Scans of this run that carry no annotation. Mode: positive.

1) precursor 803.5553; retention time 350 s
above 50% of base peak	537.3898; 538.3961
5-20%	147.9969; 248.7394; 261.0547; 269.9761; 277.9446; 289.1524; 290.1673; 302.8850; 350.1350; 355.2294; 369.2022; 422.3107; 443.8257; 476.8156; 491.7945; 503.7792; 539.3896; 565.0668; 599.7266; 683.9309

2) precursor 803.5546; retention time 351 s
above 50% of base peak	537.3944
5-20%	158.9652; 175.0303; 184.0893; 233.8460; 257.2454; 267.0639; 289.1443; 292.1781; 346.8054; 351.8505; 371.8420; 377.7836; 390.7595; 410.4848; 477.4376; 535.7191; 537.3325; 538.3939; 539.3917; 717.9525; 800.5330

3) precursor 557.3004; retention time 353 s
above 50% of base peak	271.1333
5-20%	187.0710; 191.1166; 215.0712; 230.0935; 253.1265; 270.1326; 272.1377; 298.1183; 299.1298
below 5%	116.1478; 139.0826; 142.9348; 161.1282; 169.8920; 176.1962; 229.0893; 243.1373; 254.8794; 314.2051; 488.2635; 489.2297

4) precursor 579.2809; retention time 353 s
above 50% of base peak	467.1585; 468.1509; 468.1570; 493.2073; 510.2260; 577.3966
20-50%	182.9489; 198.1106; 321.2399; 322.9652; 329.7353; 337.7708; 437.8008; 467.4538; 469.1647; 481.1816; 494.1993; 494.2305; 495.0049; 495.1909; 495.2278; 496.2810

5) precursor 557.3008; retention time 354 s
above 50% of base peak	271.1334
20-50%	191.1173; 215.0687; 272.1344
5-20%	127.0350; 188.1569; 202.7627; 215.0942; 229.0808; 229.1254; 233.0981; 237.0866; 253.1118; 270.1338; 280.1128; 299.1316; 299.1700; 300.1313; 339.2025; 341.0562; 445.1356; 488.2312

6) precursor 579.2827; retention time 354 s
above 50% of base peak	467.1616; 493.2148; 577.3994
20-50%	176.9209; 203.0660; 220.9688; 221.9373; 259.1261; 284.3088; 288.9283; 323.1620; 332.9052; 367.0949; 458.1671; 469.1637; 481.1763; 496.1962; 509.1819; 509.2268; 510.2143; 513.2905; 577.5312

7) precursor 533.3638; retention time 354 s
above 50% of base peak	533.3674
20-50%	105.0009; 143.0205; 334.8217; 470.0392; 486.7020
5-20%	135.0030; 207.1305; 211.1225; 259.0172; 260.9169; 307.1645; 310.1401; 360.8413; 369.1953; 403.1792; 414.8153; 461.0642; 475.2922; 487.3301; 530.3114; 531.3844

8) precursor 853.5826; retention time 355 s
above 50% of base peak	537.4022; 853.5810
20-50%	173.0796; 230.1116; 311.0135; 315.0171; 437.1972; 495.1866; 538.4178; 540.4009; 561.8055; 563.1628; 579.2639; 581.2871; 617.3135; 624.8029; 647.7904; 700.0204; 712.9492; 808.0634; 835.3501; 851.0464

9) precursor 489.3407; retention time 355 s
above 50% of base peak	489.3392
20-50%	156.9492; 203.0831; 235.1995; 295.1969; 314.9641; 320.8798; 335.7620; 365.1337; 381.1337; 404.9515; 419.1778; 425.8157; 448.2062
5-20%	101.8572; 151.1811; 178.0372; 303.8805; 383.1568; 401.1676; 410.1587; 437.1931

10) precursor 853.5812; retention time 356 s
above 50% of base peak	853.5859
20-50%	179.0210; 335.1931; 337.1046; 337.2295; 338.1079; 338.1768; 390.9013; 537.4037; 561.2042; 663.6807; 667.6860; 708.9475; 738.0463; 739.0638; 748.6389; 808.0347
5-20%	252.8909; 423.2852; 538.3955; 623.1421; 807.9838

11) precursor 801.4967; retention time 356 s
above 50% of base peak	519.3184; 537.3996; 801.4998
20-50%	123.9359; 214.9570; 262.9009; 275.7396; 289.1380; 291.1993; 357.1342; 363.9631; 370.2206; 506.2801; 511.2361; 536.7194; 538.3940; 551.3046; 574.8651; 595.3294; 611.7872; 618.2184; 710.7186

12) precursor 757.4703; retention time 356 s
above 50% of base peak	757.4701
5-20%	155.0673; 171.0666; 185.0114; 199.0894; 231.1362; 281.9310; 285.0743; 315.1644; 343.1174; 364.9434; 404.1827; 419.2534; 444.1282; 519.8765; 537.3836; 551.3185; 583.7847; 608.4787; 691.1125; 710.5063; 754.1108

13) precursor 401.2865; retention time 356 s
above 50% of base peak	283.2650; 401.2888
20-50%	120.0997; 214.0562; 247.2603; 249.1605; 271.1059; 278.0944; 284.2751; 291.0465; 296.3058; 398.4056
5-20%	133.8883; 314.9534

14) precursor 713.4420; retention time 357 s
above 50% of base peak	713.4452
5-20%	138.0258; 158.9576; 184.1136; 197.0865; 213.1078; 261.7177; 287.1456; 294.1614; 375.1936; 388.1828; 408.1879; 411.7681; 464.7077; 469.9092; 523.0256; 550.7762; 601.4244; 649.3660; 686.4633; 689.3082; 708.6821

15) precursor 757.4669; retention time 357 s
above 50% of base peak	757.4703
20-50%	134.9959; 215.0823; 284.9733; 315.9925; 377.2692; 397.9804; 408.1896; 522.9984; 616.1364; 755.6633
5-20%	214.1289; 259.1162; 296.9808; 348.8069; 374.1599; 418.7968; 510.8578; 539.8868; 579.3399; 669.4249; 725.4431

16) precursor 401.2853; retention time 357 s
above 50% of base peak	97.0659; 217.0776; 289.8388; 401.2832
20-50%	133.0662; 198.9966; 236.9790; 283.2624; 284.2615; 365.2131; 371.2550; 399.2917
5-20%	267.3030; 320.1472

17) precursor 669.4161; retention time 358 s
above 50% of base peak	669.4177
5-20%	102.0680; 156.0675; 185.0788; 200.0957; 203.0514; 230.1021; 243.1089; 246.1158; 260.1294; 348.1787; 362.0703; 368.9192; 403.4821; 409.8476; 460.8240; 505.8450; 537.2859; 537.4017; 571.1529; 666.7442
below 5%	488.1599

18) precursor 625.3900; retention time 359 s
above 50% of base peak	625.3909
5-20%	232.0929; 266.1277; 331.1927; 375.1997; 519.8484; 597.9050
below 5%	156.0700; 183.1048; 200.0957; 215.0938; 229.1129; 259.1019; 287.1514; 324.8523; 331.1674; 369.8525; 537.4010; 538.4167; 582.1164; 600.6578; 622.4518

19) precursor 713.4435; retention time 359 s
above 50% of base peak	713.4495
5-20%	107.9660; 131.0362; 156.9838; 158.9625; 177.0953; 183.0994; 213.0089; 256.8654; 288.9210; 329.1711; 371.1550; 407.1685; 407.1966; 461.8542; 463.1254; 465.1536; 493.7605; 510.8214; 524.2731; 537.3874; 577.6639

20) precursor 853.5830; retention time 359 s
above 50% of base peak	853.5776
20-50%	156.9489; 216.9308; 288.9288; 292.9029; 337.0898; 339.1505; 379.9189; 383.1911; 389.8861; 405.2070; 432.8460; 476.8241; 491.1502; 526.7870; 534.7746; 537.4243; 538.4213; 604.7278; 705.2894; 817.0424; 849.4835

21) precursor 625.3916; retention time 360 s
above 50% of base peak	625.3922
5-20%	111.0397; 125.0904; 140.9544; 142.9439; 186.0872; 199.0859; 219.0875; 243.1190; 271.1510; 375.1723; 375.2070; 378.7932; 436.2933; 537.3989; 539.3726; 540.5195; 565.1276; 571.8232; 584.7983; 615.3351; 623.4436

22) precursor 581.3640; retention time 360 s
above 50% of base peak	581.3677
5-20%	144.0764; 155.0672; 171.0661; 200.0994; 215.1023; 243.1304; 259.1300; 287.8560; 303.1297; 325.8930; 331.1924; 341.3235; 375.2224; 410.1373; 442.1411; 510.2848; 536.2248
below 5%	226.9488; 251.2250; 287.1507; 363.1690

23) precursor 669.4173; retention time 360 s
above 50% of base peak	669.4130
20-50%	126.0673; 226.9518; 537.3901; 608.4133
5-20%	185.0786; 228.9049; 230.8966; 243.1335; 262.1006; 273.1177; 311.3004; 330.1176; 373.1742; 440.9534; 481.1533; 505.1598; 536.9763; 538.4208; 559.0736; 650.6637; 667.3963

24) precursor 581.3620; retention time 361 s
above 50% of base peak	581.3650
5-20%	101.0551; 107.9700; 123.0554; 155.0691; 185.0840; 215.1170; 229.1037; 230.9299; 232.0953; 246.1125; 287.1475; 325.0709; 360.8894; 363.8180; 371.1394; 445.1596; 457.3141; 474.9612; 509.2703; 514.4395; 579.2643

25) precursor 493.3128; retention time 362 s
above 50% of base peak	493.3138
5-20%	126.0696; 127.0324; 139.0728; 142.0127; 170.9256; 171.1912; 172.0672; 221.0096; 230.1171; 245.7536; 249.0814; 259.1030; 261.0545; 263.1747; 285.7731; 348.1859; 365.0832; 401.1789; 421.2067; 423.1287; 426.1349

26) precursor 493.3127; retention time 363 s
above 50% of base peak	493.3145
5-20%	143.0702; 155.0670; 169.0833; 171.0585; 205.0529; 211.1105; 236.9819; 244.1185; 245.0522; 289.1307; 294.8237; 362.4490; 380.8842; 405.1389; 406.4780; 423.9891; 445.1556; 452.9496; 461.7772; 464.1796; 473.4532

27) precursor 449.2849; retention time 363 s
above 50% of base peak	449.2881
5-20%	142.0602; 154.9407; 157.0861; 162.7970; 178.0075; 182.9970; 188.0145; 214.9858; 215.0821; 231.0601; 260.0042; 272.9991; 281.0156; 351.1597; 364.9846; 371.3390; 401.1547; 404.1260; 428.1342; 437.9915; 438.2122

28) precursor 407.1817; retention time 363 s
above 50% of base peak	405.2605
20-50%	133.0695
5-20%	105.0697; 187.0742; 203.0741; 225.0461; 253.0139; 283.2655; 308.1832; 316.0346; 351.0777; 351.1709; 359.2505; 365.1557; 393.9286

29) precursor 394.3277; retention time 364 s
above 50% of base peak	111.0799; 155.8837; 246.8816; 257.9194
20-50%	313.3023; 331.3118
5-20%	330.1978

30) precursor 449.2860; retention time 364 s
above 50% of base peak	449.2877
20-50%	106.0411; 171.0560; 208.9618; 209.8633; 215.0940; 235.1168; 252.1791; 269.9898; 274.1092; 290.0014; 292.1236; 302.0165; 305.1757; 333.0719; 337.0794; 366.0999; 378.1086; 383.1540; 387.1475; 401.0714; 421.2115

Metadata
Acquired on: maXis
Method: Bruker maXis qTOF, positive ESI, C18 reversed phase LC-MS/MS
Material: natural product library compound MLS002695239
Run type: standard
Project: NIH Natural Products Library
Repository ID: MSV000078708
